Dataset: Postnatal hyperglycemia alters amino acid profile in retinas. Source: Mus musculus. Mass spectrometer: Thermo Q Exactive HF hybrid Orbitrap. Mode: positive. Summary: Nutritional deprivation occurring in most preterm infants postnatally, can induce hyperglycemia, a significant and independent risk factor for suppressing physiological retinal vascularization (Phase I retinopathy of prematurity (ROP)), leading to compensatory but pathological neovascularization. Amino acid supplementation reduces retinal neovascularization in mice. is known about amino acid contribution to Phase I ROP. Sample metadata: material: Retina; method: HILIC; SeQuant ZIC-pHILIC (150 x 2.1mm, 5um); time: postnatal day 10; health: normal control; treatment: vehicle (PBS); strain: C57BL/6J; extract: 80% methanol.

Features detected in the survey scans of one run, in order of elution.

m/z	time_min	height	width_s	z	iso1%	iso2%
309.041	7.39	4.1e4	10	-	-	-
202.227	7.39	3.5e4	15	-	-	-
133.099	7.41	2.1e5	19	-	-	-
180.145	7.41	1.2e5	14	-	-	-
350.191	7.41	1.2e5	11	-	-	-
118.050	7.41	7.6e4	18	-	-	-
141.123	7.41	4.4e4	15	-	-	-
121.097	7.44	1.3e5	15	-	-	-
86.112	7.44	1.3e5	21	-	-	-
139.149	7.44	1.0e5	12	-	-	-
644.128	7.44	9.2e4	11	-	-	-
509.160	7.44	9.0e4	10	-	-	-
157.061	7.44	6.5e4	15	-	-	-
333.099	7.44	6.3e4	14	-	-	-
359.103	7.46	1.2e5	19	-	-	-
74.061	7.46	5.2e4	20	-	-	-
91.107	7.46	4.6e4	17	-	-	-
156.077	7.48	5.9e4	20	-	-	-
205.072	7.51	4.2e5	18	-	-	-
200.049	7.51	9.6e4	16	-	-	-
130.023	7.53	2.1e5	17	-	-	-
261.144	7.53	1.9e5	13	-	-	-
203.912	7.53	1.8e5	14	-	-	-
268.103	7.53	6.5e4	12	-	-	-
419.315	7.53	5.5e4	15	-	-	-
76.076	7.56	3.1e5	14	-	-	-
203.324	7.56	1.4e5	20	-	-	-
204.926	7.56	1.4e5	14	-	-	-
204.324	7.56	9.7e4	21	-	-	-
186.935	7.56	8.9e4	32	-	-	-
115.403	7.56	7.5e4	26	-	-	-
88.355	7.56	5.7e4	27	-	-	-
100.076	7.56	5.6e4	10	-	-	-
85.015	7.56	4.7e4	8	-	-	-
206.102	7.59	4.1e5	14	-	-	-
233.113	7.59	2.4e5	16	-	-	-
203.318	7.59	2.1e5	17	-	-	-
271.094	7.59	2.0e5	15	-	-	-
204.932	7.59	2.0e5	18	-	-	-
102.091	7.59	1.3e5	13	-	-	-
126.055	7.59	1.3e5	18	-	-	-
147.076	7.59	1.1e5	15	-	-	-
904.776	7.59	1.1e5	20	-	-	-
628.318	7.59	9.1e4	20	-	-	-
357.188	7.59	8.2e4	10	-	-	-
133.840	7.59	7.9e4	40	-	-	-
69.812	7.59	6.0e4	10	-	-	-
567.136	7.59	5.8e4	17	-	-	-
100.530	7.59	5.7e4	16	-	-	-
388.135	7.60	1.3e5	14	-	-	-
199.181	7.60	1.2e5	8	-	-	-
310.175	7.60	1.0e5	16	-	-	-
461.615	7.60	1.0e5	28	-	-	-
136.064	7.60	9.9e4	10	-	-	-
353.427	7.60	9.1e4	30	-	-	-
157.077	7.60	7.8e4	34	-	-	-
202.118	7.60	6.5e4	16	-	-	-
100.529	7.60	6.1e4	31	-	-	-
204.016	7.63	3.5e5	16	-	-	-
130.076	7.63	2.6e5	12	-	-	-
204.066	7.63	2.2e5	7	-	-	-
94.040	7.63	1.4e5	25	-	-	-
628.310	7.63	1.0e5	23	-	-	-
461.621	7.63	1.0e5	20	-	-	-
138.029	7.63	6.6e4	17	-	-	-
186.112	7.66	1.7e5	12	-	-	-
86.032	7.66	1.7e5	16	-	-	-
160.097	7.66	1.6e5	17	-	-	-
160.062	7.66	7.6e4	17	-	-	-
203.771	7.66	6.9e4	7	-	-	-
372.151	7.68	4.1e5	24	1	21	-
203.963	7.68	3.8e5	15	-	-	-
214.090	7.68	3.5e5	94	-	-	-
222.800	7.68	2.2e5	15	-	-	-
163.073	7.68	1.1e5	12	-	-	-
279.249	7.68	8.7e4	24	-	-	-
267.108	7.68	7.6e4	7	-	-	-
168.090	7.70	2.8e5	14	-	-	-
380.131	7.70	2.4e5	12	-	-	-
203.966	7.70	1.7e5	24	-	-	-
480.175	7.70	1.5e5	14	-	-	-
117.103	7.70	1.0e5	16	-	-	-
174.076	7.70	1.0e5	12	-	-	-
81.045	7.70	9.9e4	8	-	-	-
276.107	7.70	7.7e4	27	-	-	-
364.269	7.70	6.8e4	90	-	-	-
439.193	7.70	5.4e4	27	-	-	-
119.035	7.72	3.1e5	18	-	-	-
162.038	7.72	2.5e5	15	-	-	-
321.202	7.72	2.2e5	11	-	-	-
373.061	7.72	1.5e5	23	-	-	-
113.108	7.72	6.9e4	61	-	-	-
575.125	7.74	2.6e5	30	1	23	-
212.150	7.74	1.1e5	20	-	-	-
282.100	7.74	8.3e4	9	-	-	-
106.087	7.74	6.7e4	16	-	-	-
78.266	7.74	4.9e4	38	-	-	-
408.148	7.77	8.4e4	10	-	-	-
904.761	7.77	7.7e4	31	-	-	-
134.109	7.77	6.8e4	18	-	-	-
130.086	7.79	3.8e5	29	-	-	-
118.016	7.79	3.3e5	7	-	-	-
356.156	7.79	2.9e5	12	-	-	-
118.133	7.79	2.5e5	6	-	-	-
292.067	7.79	1.2e5	18	-	-	-
132.184	7.79	8.8e4	10	-	-	-
118.103	7.79	8.4e4	13	-	-	-
226.189	7.79	7.8e4	6	-	-	-
202.180	7.79	7.6e4	11	-	-	-
357.187	7.79	6.8e4	7	-	-	-
118.069	7.79	6.6e4	10	-	-	-
402.113	7.79	6.1e4	7	-	-	-
184.063	7.79	5.3e4	10	-	-	-
118.056	7.79	5.0e4	10	-	-	-
138.116	7.81	3.3e5	18	-	-	-
198.196	7.81	2.6e5	34	-	-	-
343.189	7.81	1.7e5	11	-	-	-
194.084	7.81	1.2e5	44	-	-	-
581.132	7.81	1.0e5	8	-	-	-
132.157	7.81	7.6e4	10	-	-	-
253.129	7.81	6.7e4	15	-	-	-
178.107	7.81	5.2e4	11	-	-	-
118.116	7.81	4.5e4	11	-	-	-
313.051	7.84	1.9e5	10	-	-	-
69.071	7.84	1.7e5	17	-	-	-
70.066	7.84	1.1e5	16	-	-	-
91.107	7.84	1.0e5	13	-	-	-
427.108	7.84	9.3e4	13	-	-	-
129.066	7.84	8.5e4	30	-	-	-
236.112	7.84	8.0e4	18	-	-	-
479.149	7.84	7.7e4	11	-	-	-
249.146	7.84	6.6e4	10	-	-	-
125.082	7.84	6.3e4	24	-	-	-
115.087	7.84	6.1e4	19	-	-	-
87.094	7.84	4.5e4	7	-	-	-
400.244	7.84	4.3e4	24	-	-	-
74.087	7.84	3.9e4	10	-	-	-
172.060	7.86	2.9e5	11	-	-	-
235.165	7.86	2.9e5	13	-	-	-
502.157	7.86	2.9e5	16	1	23	-
127.073	7.86	2.2e5	24	-	-	-
320.181	7.86	2.2e5	10	-	-	-
227.139	7.86	8.9e4	12	-	-	-
80.050	7.86	6.7e4	21	-	-	-
904.776	7.86	6.1e4	19	-	-	-
138.122	7.86	5.8e4	8	-	-	-
118.440	7.86	5.8e4	15	-	-	-
419.315	7.86	5.1e4	147	-	-	-
257.147	7.88	1.9e5	12	-	-	-
86.082	7.88	1.7e5	17	-	-	-
140.068	7.88	8.1e4	20	-	-	-
180.044	7.88	4.9e4	10	-	-	-
194.048	7.91	4.1e5	16	-	-	-
201.087	7.91	3.4e5	15	-	-	-
418.139	7.91	2.7e5	15	1	16	-
280.138	7.91	2.1e5	17	-	-	-
211.069	7.91	2.1e5	15	-	-	-
218.138	7.91	1.2e5	16	-	-	-
176.065	7.91	8.7e4	7	-	-	-
258.108	7.91	4.3e4	13	-	-	-
132.130	7.93	3.4e5	12	-	-	-
140.047	7.93	2.4e5	6	-	-	-
495.159	7.93	1.5e5	11	-	-	-
175.071	7.93	1.1e5	13	-	-	-
117.732	7.93	8.2e4	19	-	-	-
517.142	7.93	8.1e4	8	-	-	-
176.037	7.93	7.5e4	10	-	-	-
262.128	7.93	6.6e4	17	-	-	-
115.123	7.93	4.8e4	23	-	-	-
342.140	7.93	3.7e4	9	-	-	-
205.043	7.96	2.4e5	6	-	-	-
129.102	7.98	3.2e5	16	-	-	-
194.022	7.98	1.7e5	15	-	-	-
248.078	7.98	1.3e5	18	-	-	-
133.072	7.98	1.1e5	12	-	-	-
407.131	7.98	5.9e4	13	-	-	-
338.137	7.98	5.5e4	6	-	-	-
339.058	7.98	5.2e4	7	-	-	-
601.334	7.98	5.0e4	18	-	-	-
228.232	7.98	4.2e4	40	-	-	-
190.107	8.01	1.7e5	90	-	-	-
139.109	8.01	1.5e5	6	-	-	-
248.221	8.01	8.2e4	7	-	-	-
172.116	8.01	7.0e4	58	-	-	-
74.061	8.01	5.8e4	53	-	-	-
286.096	8.01	3.6e4	14	-	-	-
205.151	8.03	4.3e5	10	-	-	-
203.139	8.03	3.4e5	17	1	9	-
431.169	8.03	3.1e5	18	-	-	-
156.108	8.03	1.6e5	16	-	-	-
133.060	8.03	1.3e5	14	-	-	-
130.065	8.03	1.0e5	21	-	-	-
139.168	8.03	8.4e4	10	3	45	-
134.031	8.03	8.4e4	14	-	-	-
192.024	8.03	8.0e4	9	-	-	-
155.054	8.03	6.9e4	12	-	-	-
475.132	8.03	6.5e4	21	-	-	-
417.188	8.03	6.3e4	14	-	-	-
278.612	8.03	5.8e4	13	-	-	-
207.097	8.03	5.0e4	12	-	-	-
